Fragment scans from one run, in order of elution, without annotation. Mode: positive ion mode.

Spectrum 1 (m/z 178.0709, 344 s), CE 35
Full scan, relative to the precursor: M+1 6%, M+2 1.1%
m/z	norm. int.
159.9700	1.00
161.0347	0.06
132.0847	0.06
141.9985	0.05
114.0585	0.05
123.9641	0.02
97.9841	0.02

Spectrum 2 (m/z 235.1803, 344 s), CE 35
m/z	norm. int.
86.0577	1.00

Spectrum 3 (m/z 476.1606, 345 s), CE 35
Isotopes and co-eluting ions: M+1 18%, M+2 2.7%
m/z	norm. int.
342.9406	1.00
163.0751	0.56
324.7640	0.43
296.1615	0.39
180.9672	0.34
307.0864	0.14
341.9168	0.12
216.0785	0.12
144.8870	0.08
313.9597	0.06

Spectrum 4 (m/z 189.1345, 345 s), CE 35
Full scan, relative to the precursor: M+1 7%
m/z	norm. int.
172.0955	1.00
144.1085	0.71
158.0921	0.58
116.0845	0.58
171.1880	0.48
74.0708	0.47
115.0806	0.27
133.0841	0.20
70.0364	0.14
173.2133	0.09

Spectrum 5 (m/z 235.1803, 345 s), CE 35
m/z	norm. int.
86.0540	1.00

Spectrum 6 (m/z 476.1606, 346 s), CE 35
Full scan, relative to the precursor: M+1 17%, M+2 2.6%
m/z	norm. int.
162.9607	1.00
342.7856	0.88
324.9641	0.73
324.3157	0.30
180.9536	0.30
296.1208	0.28
306.8846	0.16
457.8881	0.13
145.1153	0.10
216.0214	0.05

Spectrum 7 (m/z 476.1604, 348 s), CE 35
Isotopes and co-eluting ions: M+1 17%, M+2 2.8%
m/z	norm. int.
324.8878	1.00
162.9977	0.74
342.7385	0.51
180.9626	0.11
323.9439	0.11
457.9893	0.11
306.8574	0.10
296.0111	0.09
145.0609	0.05
439.7917	0.03

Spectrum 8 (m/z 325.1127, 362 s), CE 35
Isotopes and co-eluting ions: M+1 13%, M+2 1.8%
m/z	norm. int.
162.9137	1.00
144.9486	0.41
288.8328	0.29
270.9085	0.28
127.0356	0.22
97.0258	0.07
306.8210	0.05
109.0668	0.05
287.9576	0.03
253.0114	0.03

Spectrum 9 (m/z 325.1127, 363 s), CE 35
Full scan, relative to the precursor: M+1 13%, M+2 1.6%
m/z	norm. int.
162.9100	1.00
144.9400	0.43
288.9734	0.36
270.9575	0.30
127.0966	0.23
97.0303	0.07
306.9043	0.05
108.9967	0.05
288.1398	0.04
253.0065	0.03

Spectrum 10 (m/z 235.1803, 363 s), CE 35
m/z	norm. int.
86.0396	1.00
86.9916	0.05

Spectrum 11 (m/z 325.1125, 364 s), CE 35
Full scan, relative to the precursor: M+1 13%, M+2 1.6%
m/z	norm. int.
162.9147	1.00
288.9739	0.81
145.0111	0.50
270.9853	0.40
127.0146	0.30
288.2491	0.20
252.8553	0.10
306.8096	0.10
97.1201	0.08
259.0129	0.05

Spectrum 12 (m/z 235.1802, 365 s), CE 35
m/z	norm. int.
86.0337	1.00
87.0533	0.05

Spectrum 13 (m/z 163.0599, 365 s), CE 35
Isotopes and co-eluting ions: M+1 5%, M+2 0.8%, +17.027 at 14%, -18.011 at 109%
m/z	norm. int.
145.0612	1.00
104.0426	0.92
102.9675	0.89
117.0313	0.86
135.0592	0.64
60.0250	0.63
107.1408	0.54
121.0907	0.28
85.1008	0.24
108.9485	0.21

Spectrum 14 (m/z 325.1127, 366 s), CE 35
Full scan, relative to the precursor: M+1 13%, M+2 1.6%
m/z	norm. int.
288.8778	1.00
162.9099	0.35
270.9335	0.31
145.0450	0.21
288.1277	0.19
258.8054	0.15
127.0194	0.13
252.9737	0.10
307.1263	0.07
222.9122	0.04

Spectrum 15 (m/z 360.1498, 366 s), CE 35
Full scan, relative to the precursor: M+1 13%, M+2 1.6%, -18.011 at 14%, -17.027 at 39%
m/z	norm. int.
324.9132	1.00
324.2186	0.26
180.0165	0.15
288.9460	0.12
162.8402	0.08
306.7342	0.07
198.1294	0.07
126.9985	0.07
144.9279	0.03
287.9889	0.03

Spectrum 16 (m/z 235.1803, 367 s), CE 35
m/z	norm. int.
86.0672	1.00
87.0508	0.05
217.1711	0.02

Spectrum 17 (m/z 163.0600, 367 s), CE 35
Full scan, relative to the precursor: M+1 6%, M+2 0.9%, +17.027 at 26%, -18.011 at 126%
m/z	norm. int.
135.1060	1.00
102.9978	0.73
145.0807	0.48
107.0587	0.41
116.9852	0.36
104.0810	0.36
121.1013	0.35
79.0758	0.15
105.0191	0.14
77.0169	0.10

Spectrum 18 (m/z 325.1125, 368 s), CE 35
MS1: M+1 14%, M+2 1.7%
m/z	norm. int.
288.9261	1.00
270.9190	0.28
162.8701	0.19
258.8372	0.14
144.9662	0.13
287.9168	0.13
127.0308	0.09
253.1288	0.09
307.0024	0.08
247.1725	0.04

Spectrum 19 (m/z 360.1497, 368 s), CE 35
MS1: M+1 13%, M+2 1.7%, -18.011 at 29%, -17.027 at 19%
m/z	norm. int.
324.8042	1.00
180.0473	0.11
341.9785	0.08
288.8648	0.08
342.9346	0.08
198.0544	0.06
162.9519	0.04
127.0973	0.03
306.9444	0.02
144.9020	0.02

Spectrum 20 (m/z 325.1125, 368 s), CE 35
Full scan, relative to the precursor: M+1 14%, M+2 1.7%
m/z	norm. int.
288.8697	1.00
270.9977	0.28
288.1440	0.22
258.7206	0.18
162.9034	0.17
145.0047	0.11
252.9751	0.08
127.0518	0.07
307.1129	0.07
247.0489	0.04

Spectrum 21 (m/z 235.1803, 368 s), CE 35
m/z	norm. int.
86.0628	1.00
217.1266	0.04
106.0671	0.01

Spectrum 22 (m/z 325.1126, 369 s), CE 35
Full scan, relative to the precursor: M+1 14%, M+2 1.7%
m/z	norm. int.
288.9016	1.00
270.9474	0.31
288.1868	0.28
162.9972	0.18
258.8390	0.14
145.0558	0.12
253.1061	0.09
127.1286	0.09
306.9541	0.08
258.1204	0.04

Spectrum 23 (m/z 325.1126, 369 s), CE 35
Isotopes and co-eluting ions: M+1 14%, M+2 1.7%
m/z	norm. int.
288.9026	1.00
270.9763	0.32
288.2099	0.28
162.9099	0.18
258.8433	0.15
144.9432	0.11
252.9936	0.09
306.9553	0.08
127.1042	0.08
247.0734	0.04

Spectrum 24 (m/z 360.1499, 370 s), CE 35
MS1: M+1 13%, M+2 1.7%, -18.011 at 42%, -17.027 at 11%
m/z	norm. int.
324.8279	1.00
180.0530	0.10
288.8077	0.07
342.0810	0.06
198.0835	0.05
342.8510	0.03
162.9382	0.03
127.1370	0.02
144.9419	0.02
306.9120	0.01

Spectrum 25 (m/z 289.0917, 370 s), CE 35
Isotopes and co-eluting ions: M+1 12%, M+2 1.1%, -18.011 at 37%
m/z	norm. int.
271.1224	1.00
253.1685	0.44
127.0270	0.41
145.0064	0.16
210.9644	0.15
225.1646	0.14
99.0577	0.13
181.0166	0.11
243.1108	0.11
229.1682	0.11

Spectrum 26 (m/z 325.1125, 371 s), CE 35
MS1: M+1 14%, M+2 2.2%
m/z	norm. int.
288.9329	1.00
288.3312	0.36
270.9390	0.35
162.9530	0.21
258.8413	0.17
144.9377	0.14
253.1269	0.10
127.1032	0.10
307.0375	0.06
247.0348	0.05

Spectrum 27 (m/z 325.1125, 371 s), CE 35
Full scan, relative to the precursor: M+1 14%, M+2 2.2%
m/z	norm. int.
288.8951	1.00
270.9398	0.28
288.0663	0.23
162.8445	0.15
258.7991	0.15
145.0253	0.10
252.9698	0.09
306.9658	0.08
127.0867	0.07
289.9419	0.05

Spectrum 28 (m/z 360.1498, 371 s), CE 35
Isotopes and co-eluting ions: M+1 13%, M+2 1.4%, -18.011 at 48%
m/z	norm. int.
324.8305	1.00
179.9904	0.10
342.0793	0.07
289.0075	0.06
197.9657	0.06
342.9651	0.03
162.9630	0.03
144.9488	0.02
127.0137	0.01
307.0008	0.01

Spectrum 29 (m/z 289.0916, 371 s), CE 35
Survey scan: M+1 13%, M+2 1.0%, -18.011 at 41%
m/z	norm. int.
200.0493	1.00
271.1688	0.50
126.9551	0.46
253.0576	0.36
145.0144	0.17
211.0620	0.13
223.0467	0.11
162.9134	0.10
272.0684	0.06
109.1119	0.06

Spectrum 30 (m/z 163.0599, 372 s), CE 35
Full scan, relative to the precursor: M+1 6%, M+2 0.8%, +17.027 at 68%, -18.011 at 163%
m/z	norm. int.
135.0498	1.00
107.0642	0.51
79.0595	0.24
145.1182	0.09
117.0641	0.07
119.0091	0.06
109.1467	0.04
105.1251	0.03
80.9612	0.02
127.0866	0.02

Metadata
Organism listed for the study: Cucurbita maxima
Mass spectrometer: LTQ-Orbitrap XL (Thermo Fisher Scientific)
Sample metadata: tissue: fruit; organism: Cucurbita maxima; treatment: boiled
Dataset: LC-MS analysis of boiled squash
